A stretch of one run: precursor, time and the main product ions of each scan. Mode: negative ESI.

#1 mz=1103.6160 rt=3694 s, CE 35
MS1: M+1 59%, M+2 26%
[928.542, 2], [929.611, 1], [1059.612, 77], [1060.605, 100], [1085.542, 2], [1086.670, 3]

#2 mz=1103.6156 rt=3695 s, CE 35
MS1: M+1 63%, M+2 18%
[928.482, 2], [1059.604, 100], [1085.658, 2]

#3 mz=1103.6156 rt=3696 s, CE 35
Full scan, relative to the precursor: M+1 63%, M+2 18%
[928.409, 2], [929.427, 2], [1059.605, 100], [1060.658, 81], [1085.596, 2], [1086.767, 1]

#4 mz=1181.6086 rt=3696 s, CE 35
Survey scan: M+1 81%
[421.367, 24], [443.923, 2], [482.385, 100], [500.553, 5], [579.342, 5], [595.296, 5], [680.331, 4], [697.518, 3], [758.457, 7], [764.614, 2], [771.047, 3], [776.465, 5], [798.549, 6], [808.608, 4], [826.404, 47], [833.594, 27], [901.350, 3], [921.710, 4], [937.516, 8], [946.529, 12], [988.452, 2], [1006.554, 56], [1022.453, 4], [1050.575, 19], [1068.446, 4], [1119.537, 11], [1137.607, 5], [1163.573, 42]

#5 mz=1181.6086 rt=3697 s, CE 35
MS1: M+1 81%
[421.250, 15], [482.319, 100], [483.279, 21], [613.390, 3], [680.375, 4], [698.438, 4], [758.477, 4], [771.480, 4], [776.531, 9], [815.549, 4], [826.478, 45], [827.440, 18], [833.487, 21], [834.522, 6], [937.476, 8], [946.629, 14], [947.688, 6], [1006.527, 52], [1007.643, 33], [1050.521, 27], [1051.551, 12], [1068.460, 4], [1119.658, 14], [1120.648, 5], [1137.808, 6], [1160.360, 6], [1163.497, 36], [1164.594, 22]

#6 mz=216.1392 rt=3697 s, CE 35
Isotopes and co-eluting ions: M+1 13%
[81.994, 3], [84.003, 1], [90.942, 2], [102.922, 42], [124.028, 3], [129.008, 2], [130.970, 100], [132.924, 1], [138.096, 2], [146.056, 2], [148.074, 31], [188.171, 2], [189.146, 3]

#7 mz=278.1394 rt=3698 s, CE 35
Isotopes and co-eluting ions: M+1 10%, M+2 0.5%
[114.069, 3], [130.066, 33], [142.010, 32], [146.930, 13], [164.140, 2], [169.106, 1], [216.095, 100], [260.126, 28]

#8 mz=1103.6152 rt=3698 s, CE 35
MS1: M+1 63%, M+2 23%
[928.572, 2], [1059.575, 100], [1085.679, 2]

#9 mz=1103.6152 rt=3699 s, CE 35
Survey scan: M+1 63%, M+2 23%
[928.587, 2], [929.603, 1], [1059.606, 100], [1060.589, 62], [1085.595, 2], [1086.689, 1]

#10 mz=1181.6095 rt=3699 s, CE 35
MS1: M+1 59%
[421.248, 21], [482.449, 100], [579.197, 5], [585.340, 5], [591.456, 3], [595.443, 11], [613.481, 7], [658.603, 5], [680.311, 5], [698.537, 3], [758.659, 5], [771.664, 3], [776.467, 12], [815.535, 5], [826.439, 58], [833.501, 31], [893.372, 4], [909.470, 3], [921.333, 4], [937.466, 9], [946.547, 15], [1006.526, 95], [1022.598, 6], [1050.565, 34], [1052.740, 3], [1119.724, 21], [1137.401, 6], [1163.648, 64]

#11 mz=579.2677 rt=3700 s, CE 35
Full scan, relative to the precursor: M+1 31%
[216.147, 6], [278.159, 100], [279.156, 13], [561.236, 4]

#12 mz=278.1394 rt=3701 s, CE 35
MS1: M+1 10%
[114.036, 4], [118.938, 1], [129.995, 31], [131.138, 1], [142.068, 35], [147.008, 15], [164.012, 2], [169.080, 2], [188.137, 1], [216.192, 100], [234.137, 1], [260.133, 28]

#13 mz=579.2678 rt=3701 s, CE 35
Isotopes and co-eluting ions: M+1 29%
[216.169, 5], [278.139, 100], [279.190, 13], [300.186, 1], [561.277, 4], [562.363, 1]

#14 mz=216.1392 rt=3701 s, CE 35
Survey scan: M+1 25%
[82.001, 4], [84.026, 2], [90.999, 2], [102.951, 44], [124.090, 3], [128.995, 2], [130.922, 100], [133.083, 1], [138.054, 4], [146.045, 2], [147.957, 27], [186.004, 1], [189.237, 2]

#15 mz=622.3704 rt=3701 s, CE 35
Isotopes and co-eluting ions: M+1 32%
[278.178, 4], [343.313, 100], [576.206, 2], [577.413, 2], [578.312, 1], [592.552, 2], [603.795, 1], [604.479, 8]

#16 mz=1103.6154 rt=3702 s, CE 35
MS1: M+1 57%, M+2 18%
[929.545, 2], [1060.040, 15], [1060.649, 100], [1061.615, 50], [1086.543, 2]

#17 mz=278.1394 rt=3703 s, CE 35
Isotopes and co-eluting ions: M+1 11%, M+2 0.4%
[114.058, 3], [129.988, 28], [142.073, 37], [146.930, 13], [169.123, 2], [216.100, 100], [260.198, 27]

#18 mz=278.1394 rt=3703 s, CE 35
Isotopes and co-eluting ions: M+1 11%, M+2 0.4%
[114.102, 3], [130.063, 32], [131.099, 4], [142.057, 38], [143.117, 5], [146.988, 17], [148.052, 3], [149.013, 1], [169.030, 2], [216.178, 100], [217.202, 26], [234.215, 1], [260.114, 26], [261.223, 7]

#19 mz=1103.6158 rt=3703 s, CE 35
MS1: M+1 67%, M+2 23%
[929.575, 1], [1059.852, 7], [1060.630, 100], [1061.709, 43], [1086.627, 2]

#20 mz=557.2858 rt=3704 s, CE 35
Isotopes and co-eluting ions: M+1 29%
[216.129, 2], [217.111, 2], [218.269, 2], [233.098, 1], [260.211, 3], [278.129, 84], [279.173, 100], [280.177, 59], [541.093, 2]

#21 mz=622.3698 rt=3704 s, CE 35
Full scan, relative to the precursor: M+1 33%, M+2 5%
[269.181, 1], [278.244, 3], [343.267, 100], [578.405, 2], [604.316, 9]

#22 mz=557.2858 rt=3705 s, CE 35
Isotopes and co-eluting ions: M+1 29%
[216.202, 3], [278.162, 100]

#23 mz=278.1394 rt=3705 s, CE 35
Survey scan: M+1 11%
[114.121, 4], [130.012, 35], [131.024, 5], [142.050, 43], [143.119, 6], [146.991, 17], [148.043, 3], [169.157, 2], [216.113, 100], [217.153, 28], [234.190, 1], [260.135, 29], [261.200, 10]

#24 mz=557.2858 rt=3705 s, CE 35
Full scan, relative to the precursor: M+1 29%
[169.096, 1], [216.172, 5], [217.165, 4], [224.072, 1], [256.780, 1], [261.306, 1], [278.168, 94], [279.153, 100], [280.194, 59], [322.256, 1], [378.076, 2], [514.563, 1], [541.452, 4]

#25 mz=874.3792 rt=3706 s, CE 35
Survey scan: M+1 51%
[316.062, 2], [429.269, 1], [457.180, 1], [503.103, 3], [515.320, 3], [533.350, 9], [559.337, 4], [577.386, 15], [595.284, 100], [856.064, 2]

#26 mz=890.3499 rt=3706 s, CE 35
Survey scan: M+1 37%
[332.085, 7], [579.409, 1], [588.776, 1], [592.829, 1], [610.595, 27], [611.232, 100], [769.535, 1], [774.551, 1], [775.445, 2]

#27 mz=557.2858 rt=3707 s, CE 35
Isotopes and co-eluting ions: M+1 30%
[216.176, 3], [278.253, 100]

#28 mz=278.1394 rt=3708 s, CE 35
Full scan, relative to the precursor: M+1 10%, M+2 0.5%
[114.061, 4], [130.047, 32], [131.117, 5], [142.031, 41], [143.037, 5], [146.967, 16], [148.035, 2], [169.069, 2], [216.135, 100], [217.154, 26], [234.234, 1], [260.109, 28], [261.226, 8]

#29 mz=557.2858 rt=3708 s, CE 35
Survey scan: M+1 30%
[216.066, 1], [217.226, 2], [278.146, 61], [279.167, 100], [280.241, 57], [304.096, 1], [509.210, 3], [513.854, 3], [523.300, 1], [541.003, 2]

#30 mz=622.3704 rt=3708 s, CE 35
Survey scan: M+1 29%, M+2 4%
[278.234, 1], [342.101, 1], [343.219, 100], [577.569, 2], [586.303, 1], [604.387, 6]

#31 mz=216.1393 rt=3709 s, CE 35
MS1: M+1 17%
[82.006, 4], [83.923, 2], [91.002, 2], [102.909, 37], [124.076, 5], [129.083, 2], [130.921, 100], [138.118, 3], [146.017, 1], [148.061, 18], [188.119, 1], [189.086, 4], [198.066, 2]

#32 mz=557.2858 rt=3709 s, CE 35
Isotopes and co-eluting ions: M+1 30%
[216.226, 3], [278.143, 100]

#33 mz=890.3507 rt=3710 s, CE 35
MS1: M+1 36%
[303.973, 3], [332.204, 14], [364.010, 2], [610.486, 30], [611.291, 100], [692.644, 2], [757.899, 1], [828.747, 1], [845.736, 4], [872.128, 1], [876.145, 2]

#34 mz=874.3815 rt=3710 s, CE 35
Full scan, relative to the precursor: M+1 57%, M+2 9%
[316.142, 1], [503.197, 1], [515.370, 3], [533.344, 8], [559.318, 3], [577.387, 14], [595.277, 100], [856.182, 2]

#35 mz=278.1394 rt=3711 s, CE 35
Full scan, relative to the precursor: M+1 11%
[113.959, 4], [115.142, 2], [120.058, 1], [130.059, 35], [131.020, 24], [132.087, 17], [141.990, 33], [143.006, 42], [144.116, 17], [146.982, 13], [148.066, 15], [149.096, 9], [150.117, 1], [160.883, 2], [170.174, 2], [186.109, 1], [189.066, 5], [216.182, 57], [217.125, 90], [218.129, 100], [235.223, 1], [236.152, 1], [242.224, 1], [260.135, 4], [261.175, 30], [262.216, 42]

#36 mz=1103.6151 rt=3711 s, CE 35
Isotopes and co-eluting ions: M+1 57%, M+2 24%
[929.326, 2], [1060.570, 100], [1061.582, 68], [1086.556, 1], [1087.680, 1]

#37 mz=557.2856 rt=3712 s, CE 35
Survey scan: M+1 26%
[216.239, 2], [278.160, 100], [279.193, 2]

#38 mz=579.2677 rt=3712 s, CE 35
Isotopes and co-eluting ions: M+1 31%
[216.185, 6], [278.159, 100], [561.399, 5]

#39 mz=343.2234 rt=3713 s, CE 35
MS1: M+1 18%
[116.035, 6], [130.015, 100], [168.078, 2], [185.235, 5], [194.074, 18], [208.079, 2], [212.073, 42], [226.155, 9], [229.183, 9], [281.202, 2], [299.337, 21], [325.219, 5]

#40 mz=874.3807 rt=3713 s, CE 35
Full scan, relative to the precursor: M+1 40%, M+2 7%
[447.230, 1], [485.296, 2], [503.241, 3], [515.379, 4], [533.229, 6], [559.402, 3], [577.185, 16], [595.230, 100], [856.097, 2]

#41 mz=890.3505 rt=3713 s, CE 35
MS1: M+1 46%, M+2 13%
[332.016, 9], [610.361, 24], [611.328, 100], [696.590, 1], [767.581, 1], [844.413, 1], [846.246, 2], [854.491, 1], [871.269, 3]

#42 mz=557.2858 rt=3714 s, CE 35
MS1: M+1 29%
[216.136, 2], [278.137, 100], [279.187, 2]

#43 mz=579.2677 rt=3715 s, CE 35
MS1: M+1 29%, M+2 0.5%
[216.168, 5], [260.125, 2], [278.151, 100], [561.382, 5]

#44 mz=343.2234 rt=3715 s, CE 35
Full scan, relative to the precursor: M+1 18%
[115.966, 5], [129.985, 100], [130.929, 1], [149.992, 2], [168.151, 1], [185.147, 6], [194.072, 15], [208.102, 2], [212.156, 44], [226.157, 5], [229.238, 9], [281.232, 2], [283.063, 1], [299.352, 17], [324.223, 2], [325.275, 5]

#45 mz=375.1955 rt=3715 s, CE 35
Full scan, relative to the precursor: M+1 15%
[130.072, 39], [131.069, 1], [148.049, 16], [168.953, 1], [178.117, 4], [208.154, 2], [217.149, 3], [226.126, 16], [228.174, 2], [244.066, 100], [261.186, 12], [283.288, 4], [313.352, 1], [327.217, 7], [330.305, 7], [331.246, 29], [339.280, 2], [356.670, 2], [357.326, 4], [359.150, 1]

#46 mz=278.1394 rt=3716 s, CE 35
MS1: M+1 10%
[114.032, 4], [115.108, 2], [130.036, 30], [131.015, 24], [132.109, 8], [141.994, 32], [142.998, 28], [144.038, 13], [146.988, 13], [148.006, 16], [149.027, 6], [160.933, 1], [168.963, 2], [170.168, 1], [189.041, 5], [216.216, 36], [217.129, 100], [218.164, 58], [260.155, 4], [261.119, 30], [262.208, 30]

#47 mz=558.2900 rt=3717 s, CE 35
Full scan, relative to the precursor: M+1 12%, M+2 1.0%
[216.166, 3], [278.167, 100], [279.120, 9]

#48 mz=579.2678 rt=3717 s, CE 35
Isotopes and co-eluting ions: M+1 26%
[216.169, 5], [278.131, 100], [561.345, 5]

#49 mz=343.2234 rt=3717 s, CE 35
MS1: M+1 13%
[115.966, 9], [129.983, 100], [150.052, 2], [168.100, 2], [185.153, 8], [194.133, 19], [195.182, 1], [199.055, 1], [208.076, 2], [212.132, 43], [213.212, 1], [226.225, 14], [229.192, 8], [281.231, 3], [299.336, 18], [325.206, 7], [326.186, 3]

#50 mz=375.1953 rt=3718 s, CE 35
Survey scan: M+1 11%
[130.126, 36], [147.950, 12], [178.019, 4], [196.042, 1], [208.086, 3], [217.248, 2], [226.062, 16], [227.968, 2], [244.135, 100], [261.189, 12], [283.244, 3], [303.341, 1], [313.385, 1], [327.219, 9], [329.261, 2], [331.385, 24], [339.412, 2], [356.333, 2], [357.207, 3]

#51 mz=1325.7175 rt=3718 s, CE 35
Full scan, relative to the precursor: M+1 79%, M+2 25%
[477.547, 1], [488.232, 1], [602.437, 3], [607.521, 2], [721.505, 6], [732.361, 4], [836.589, 6], [867.488, 2], [886.363, 1], [983.517, 3], [999.552, 4], [1000.561, 1], [1052.646, 1], [1086.697, 1], [1096.534, 9], [1104.604, 13], [1192.704, 7], [1210.667, 100], [1307.629, 58]

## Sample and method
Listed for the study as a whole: food metagenome, blank sample
MS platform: LTQ-FT (Thermo Fisher Scientific)
Sample: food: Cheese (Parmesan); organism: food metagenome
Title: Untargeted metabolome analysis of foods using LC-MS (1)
